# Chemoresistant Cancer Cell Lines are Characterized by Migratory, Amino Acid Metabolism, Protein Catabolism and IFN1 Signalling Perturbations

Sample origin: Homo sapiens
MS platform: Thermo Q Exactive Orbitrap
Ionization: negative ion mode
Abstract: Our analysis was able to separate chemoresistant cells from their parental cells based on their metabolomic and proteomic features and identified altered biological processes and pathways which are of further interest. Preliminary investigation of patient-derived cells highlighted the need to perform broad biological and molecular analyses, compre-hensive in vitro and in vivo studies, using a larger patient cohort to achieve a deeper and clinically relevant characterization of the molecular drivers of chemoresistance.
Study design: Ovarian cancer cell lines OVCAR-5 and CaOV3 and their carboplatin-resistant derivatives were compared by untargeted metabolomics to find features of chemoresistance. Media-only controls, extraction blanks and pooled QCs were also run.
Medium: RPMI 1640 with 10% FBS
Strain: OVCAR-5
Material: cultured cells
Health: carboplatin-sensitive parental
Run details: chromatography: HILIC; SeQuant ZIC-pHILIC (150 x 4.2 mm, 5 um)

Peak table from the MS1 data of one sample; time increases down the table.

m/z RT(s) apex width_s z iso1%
287.7968 266 8.6e5 27 - -
652.4925 266 7.5e5 24 - -
96.9695 266 6.4e5 27 - -
212.8615 266 4.5e5 9 - -
210.8624 266 3.9e5 12 - -
764.5631 267 6.8e5 20 - -
301.7938 267 6.4e5 9 - -
201.0723 268 7.0e5 11 - -
171.1022 268 6.0e5 24 - -
199.7115 268 5.4e5 6 - -
376.7288 268 5.0e5 9 - -
193.0517 268 4.6e5 4 - -
165.0225 269 5.9e5 10 - -
200.9987 269 5.5e5 11 - -
559.5638 269 5.2e5 18 - -
123.9063 269 4.0e5 9 - -
563.5595 270 2.0e6 25 - -
490.5951 270 1.4e6 27 - -
241.2173 270 3.9e5 14 - -
214.7973 271 1.3e6 25 - -
381.2026 271 5.7e5 19 - -
496.5891 271 5.1e5 10 - -
567.5562 271 8.2e5 21 - -
155.1436 271 3.5e5 8 - -
301.7942 272 4.9e5 7 - -
201.2221 272 4.6e5 12 - -
390.6992 272 4.0e5 9 - -
201.1801 273 2.1e6 5 - -
201.1131 273 1.6e6 5 - -
376.7287 273 4.2e5 9 - -
561.5615 274 1.7e6 25 - -
199.7163 274 1.1e6 8 - -
677.4950 274 9.6e5 27 - -
581.5268 274 5.4e5 5 - -
218.8280 274 5.1e5 22 - -
307.7610 274 4.2e5 10 - -
807.5938 275 6.5e5 25 - -
154.0873 275 3.9e5 5 - -
105.9389 275 3.3e5 13 - -
492.5936 276 1.8e6 30 - -
